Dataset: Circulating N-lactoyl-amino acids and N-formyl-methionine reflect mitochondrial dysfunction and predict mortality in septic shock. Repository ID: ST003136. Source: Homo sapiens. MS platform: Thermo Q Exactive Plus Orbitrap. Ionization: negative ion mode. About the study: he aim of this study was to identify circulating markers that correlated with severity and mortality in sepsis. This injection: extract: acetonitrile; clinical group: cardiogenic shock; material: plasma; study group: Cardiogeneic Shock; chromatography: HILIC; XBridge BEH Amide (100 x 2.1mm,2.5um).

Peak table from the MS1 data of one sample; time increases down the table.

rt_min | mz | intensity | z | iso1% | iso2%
1.46 | 207.012 | 6.1e5 | - | - | -
1.46 | 271.228 | 5.8e5 | - | - | -
1.46 | 468.099 | 5.7e5 | - | - | -
1.46 | 253.065 | 3.2e5 | - | - | -
1.46 | 291.125 | 2.2e5 | - | - | -
1.46 | 529.124 | 2.2e5 | - | - | -
1.46 | 146.061 | 2.1e5 | - | - | -
1.46 | 473.364 | 1.6e5 | - | - | -
1.46 | 222.158 | 1.4e5 | - | - | -
1.46 | 578.488 | 1.4e5 | - | - | -
1.46 | 79.957 | 1.3e5 | - | - | -
1.46 | 549.453 | 1.2e5 | - | - | -
1.46 | 179.038 | 8.3e4 | - | - | -
1.46 | 220.887 | 7.9e4 | - | - | -
1.46 | 291.196 | 5.7e4 | - | - | -
1.48 | 225.070 | 5.8e5 | - | - | -
1.48 | 87.045 | 5.2e5 | - | - | -
1.48 | 267.197 | 4.7e5 | 1 | 23 | -
1.48 | 419.208 | 4.3e5 | - | - | -
1.48 | 185.155 | 4.0e5 | - | - | -
1.48 | 178.087 | 3.4e5 | - | - | -
1.48 | 232.059 | 3.3e5 | - | - | -
1.48 | 181.992 | 2.8e5 | - | - | -
1.48 | 890.592 | 1.6e5 | - | - | -
1.48 | 130.066 | 1.5e5 | - | - | -
1.48 | 850.597 | 1.4e5 | - | - | -
1.48 | 113.061 | 8.6e4 | - | - | -
1.49 | 892.607 | 5.7e5 | 1 | 60 | -
1.49 | 329.176 | 4.0e5 | - | - | -
1.49 | 243.078 | 3.7e5 | - | - | -
1.49 | 159.118 | 3.4e5 | - | - | -
1.49 | 243.197 | 2.8e5 | - | - | -
1.49 | 359.187 | 2.4e5 | - | - | -
1.49 | 142.051 | 1.7e5 | - | - | -
1.49 | 219.028 | 1.1e5 | - | - | -
1.49 | 265.181 | 8.5e4 | - | - | -
1.49 | 191.046 | 7.6e4 | - | - | -
1.49 | 258.088 | 6.9e4 | - | - | -
1.51 | 331.192 | 6.6e5 | 1 | 27 | -
1.51 | 595.495 | 5.5e5 | 1 | 31 | -
1.51 | 200.039 | 4.9e5 | - | - | -
1.51 | 404.208 | 4.7e5 | 1 | 21 | -
1.51 | 236.106 | 4.3e5 | - | - | -
1.51 | 205.123 | 3.5e5 | - | - | -
1.51 | 312.823 | 3.2e5 | - | - | -
1.51 | 838.560 | 2.9e5 | 1 | 44 | -
1.51 | 257.176 | 2.8e5 | - | - | -
1.51 | 852.613 | 2.6e5 | 1 | 54 | -
1.51 | 847.561 | 2.4e5 | 1 | 39 | -
1.51 | 772.529 | 2.2e5 | - | - | -
1.51 | 309.171 | 1.9e5 | - | - | -
1.51 | 321.098 | 1.8e5 | - | - | -
1.51 | 497.218 | 1.8e5 | - | - | -
1.51 | 825.578 | 1.7e5 | - | - | -
1.51 | 849.575 | 1.5e5 | - | - | -
1.51 | 851.594 | 1.4e5 | - | - | -
1.51 | 826.597 | 1.3e5 | - | - | -
1.51 | 136.016 | 1.2e5 | - | - | -
1.51 | 592.467 | 1.2e5 | - | - | -
1.51 | 90.733 | 1.2e5 | - | - | -
1.51 | 407.208 | 1.2e5 | - | - | -
1.51 | 361.203 | 1.2e5 | - | - | -
1.51 | 272.232 | 1.1e5 | - | - | -
1.51 | 474.168 | 9.2e4 | - | - | -
1.51 | 96.515 | 4.4e4 | - | - | -
1.53 | 431.208 | 6.1e5 | 1 | 29 | -
1.53 | 823.561 | 4.7e5 | - | - | -
1.53 | 157.087 | 4.2e5 | - | - | -
1.53 | 746.514 | 3.9e5 | 1 | 45 | -
1.53 | 774.544 | 2.2e5 | 1 | 46 | -
1.53 | 191.108 | 2.0e5 | - | - | -
1.53 | 138.022 | 1.9e5 | - | - | -
1.53 | 147.118 | 1.3e5 | - | - | -
1.53 | 297.038 | 1.1e5 | - | - | -
1.55 | 748.528 | 4.3e5 | 1 | 36 | -
1.55 | 722.513 | 4.2e5 | 1 | 35 | -
1.55 | 90.734 | 3.0e5 | - | - | -
1.55 | 750.544 | 2.5e5 | - | - | -
1.55 | 445.333 | 2.0e5 | - | - | -
1.55 | 173.072 | 1.9e5 | - | - | -
1.55 | 135.056 | 1.8e5 | - | - | -
1.55 | 827.595 | 1.6e5 | - | - | -
1.55 | 790.536 | 1.4e5 | - | - | -
1.55 | 830.592 | 1.4e5 | - | - | -
1.55 | 90.845 | 1.4e5 | - | - | -
1.55 | 220.147 | 8.3e4 | - | - | -
1.55 | 241.156 | 7.8e4 | - | - | -
1.55 | 254.073 | 6.0e4 | - | - | -
1.55 | 257.213 | 4.9e4 | - | - | -
1.57 | 738.509 | 5.6e5 | 1 | 40 | 23
1.57 | 223.098 | 5.5e5 | 1 | 18 | -
1.57 | 435.203 | 5.3e5 | 1 | 26 | -
1.57 | 766.539 | 4.8e5 | 1 | 54 | -
1.57 | 429.301 | 3.9e5 | 1 | 35 | -
1.57 | 591.463 | 3.3e5 | - | - | -
1.57 | 180.103 | 3.0e5 | - | - | -
1.57 | 385.169 | 2.7e5 | - | - | -
1.57 | 814.561 | 2.5e5 | 1 | 46 | -
1.57 | 155.071 | 1.5e5 | - | - | -
1.57 | 284.223 | 1.4e5 | - | - | -
1.57 | 387.185 | 1.2e5 | - | - | -
1.57 | 90.958 | 1.1e5 | - | - | -
1.57 | 90.010 | 1.0e5 | - | - | -
1.57 | 804.575 | 9.3e4 | - | - | -
1.57 | 589.448 | 8.9e4 | - | - | -
1.57 | 517.390 | 8.9e4 | - | - | -
1.57 | 519.406 | 8.6e4 | - | - | -
1.57 | 171.012 | 7.0e4 | - | - | -
1.57 | 333.208 | 6.7e4 | - | - | -
1.57 | 227.998 | 5.5e4 | - | - | -
1.57 | 91.069 | 5.3e4 | - | - | -
1.57 | 99.028 | 3.5e4 | - | - | -
1.59 | 101.025 | 5.9e5 | 1 | 10 | -
1.59 | 801.576 | 4.9e5 | 1 | 36 | -
1.59 | 714.508 | 4.0e5 | 1 | 45 | -
1.59 | 742.541 | 3.0e5 | 1 | 36 | -
1.59 | 445.191 | 2.8e5 | 1 | 35 | -
1.59 | 247.072 | 2.8e5 | - | - | -
1.59 | 225.125 | 2.1e5 | - | - | -
1.59 | 156.067 | 1.9e5 | - | - | -
1.59 | 716.522 | 1.4e5 | - | - | -
1.59 | 280.612 | 1.4e5 | 2 | 42 | -
1.59 | 792.578 | 1.1e5 | - | - | -
1.59 | 790.563 | 1.1e5 | - | - | -
1.59 | 363.218 | 9.2e4 | - | - | -
1.59 | 335.223 | 6.3e4 | - | - | -
1.59 | 108.022 | 6.2e4 | - | - | -
1.59 | 118.005 | 4.8e4 | - | - | -
1.59 | 255.114 | 4.8e4 | - | - | -
1.59 | 111.009 | 4.6e4 | - | - | -
1.61 | 315.254 | 6.0e5 | 1 | 22 | -
1.61 | 107.050 | 5.7e5 | - | - | -
1.61 | 201.150 | 4.7e5 | - | - | -
1.61 | 221.082 | 4.5e5 | - | - | -
1.61 | 163.040 | 4.1e5 | - | - | -
1.61 | 121.102 | 4.0e5 | - | - | -
1.61 | 151.040 | 2.5e5 | - | - | -
1.61 | 155.108 | 2.5e5 | - | - | -
1.61 | 163.076 | 2.5e5 | - | - | -
1.61 | 253.145 | 2.3e5 | - | - | -
1.61 | 537.416 | 2.3e5 | - | - | -
1.61 | 280.623 | 2.2e5 | - | - | -
1.61 | 71.014 | 1.6e5 | - | - | -
1.61 | 461.328 | 1.3e5 | - | - | -
1.61 | 327.218 | 9.8e4 | - | - | -
1.61 | 309.207 | 8.4e4 | - | - | -
1.61 | 177.092 | 8.2e4 | - | - | -
1.61 | 489.359 | 8.0e4 | - | - | -
1.61 | 195.103 | 7.8e4 | - | - | -
1.61 | 432.320 | 7.4e4 | - | - | -
1.61 | 267.091 | 6.7e4 | - | - | -
1.61 | 139.077 | 6.6e4 | - | - | -
1.61 | 455.248 | 6.5e4 | - | - | -
1.63 | 759.566 | 6.9e5 | 1 | 40 | -
1.63 | 761.582 | 6.8e5 | 1 | 45 | -
1.63 | 211.134 | 6.0e5 | - | - | -
1.63 | 185.097 | 5.7e5 | - | - | -
1.63 | 225.111 | 4.9e5 | - | - | -
1.63 | 169.066 | 4.6e5 | - | - | -
1.63 | 453.177 | 4.6e5 | - | - | -
1.63 | 158.037 | 4.3e5 | - | - | -
1.63 | 202.051 | 4.0e5 | - | - | -
1.63 | 509.289 | 3.9e5 | - | - | -
1.63 | 212.075 | 3.2e5 | 1 | 22 | -
1.63 | 183.103 | 2.8e5 | - | - | -
1.63 | 507.273 | 2.8e5 | - | - | -
1.63 | 173.118 | 2.7e5 | - | - | -
1.63 | 484.094 | 2.5e5 | - | - | -
1.63 | 173.061 | 2.4e5 | - | - | -
1.63 | 498.290 | 2.4e5 | - | - | -
1.63 | 102.064 | 2.2e5 | - | - | -
1.63 | 199.134 | 2.2e5 | - | - | -
1.63 | 287.223 | 2.0e5 | - | - | -
1.63 | 209.118 | 2.0e5 | - | - | -
1.63 | 329.234 | 1.7e5 | - | - | -
1.63 | 787.597 | 1.6e5 | 1 | 71 | -
1.63 | 249.008 | 1.3e5 | - | - | -
1.63 | 128.035 | 1.3e5 | - | - | -
1.63 | 733.551 | 1.2e5 | 1 | 49 | -
1.63 | 189.096 | 1.2e5 | - | - | -
1.63 | 389.270 | 1.2e5 | - | - | -
1.63 | 509.385 | 1.0e5 | - | - | -
1.63 | 325.202 | 1.0e5 | - | - | -
1.63 | 181.087 | 8.1e4 | - | - | -
1.63 | 199.098 | 8.1e4 | - | - | -
1.63 | 443.175 | 8.0e4 | - | - | -
1.63 | 375.182 | 7.3e4 | - | - | -
1.63 | 138.056 | 7.1e4 | - | - | -
1.63 | 437.218 | 6.8e4 | - | - | -
1.63 | 820.563 | 4.3e4 | - | - | -
1.63 | 577.375 | 4.2e4 | - | - | -
1.65 | 182.046 | 5.2e5 | - | - | -
1.65 | 134.895 | 3.6e5 | - | - | -
1.65 | 122.025 | 7.8e4 | - | - | -
1.67 | 130.974 | 7.0e5 | - | - | -
1.67 | 423.240 | 5.1e5 | 1 | 34 | -
1.67 | 92.035 | 3.0e5 | - | - | -
1.67 | 426.214 | 2.1e5 | 1 | 31 | -
1.67 | 389.045 | 1.6e5 | - | - | -
1.67 | 424.198 | 1.5e5 | 1 | 32 | -
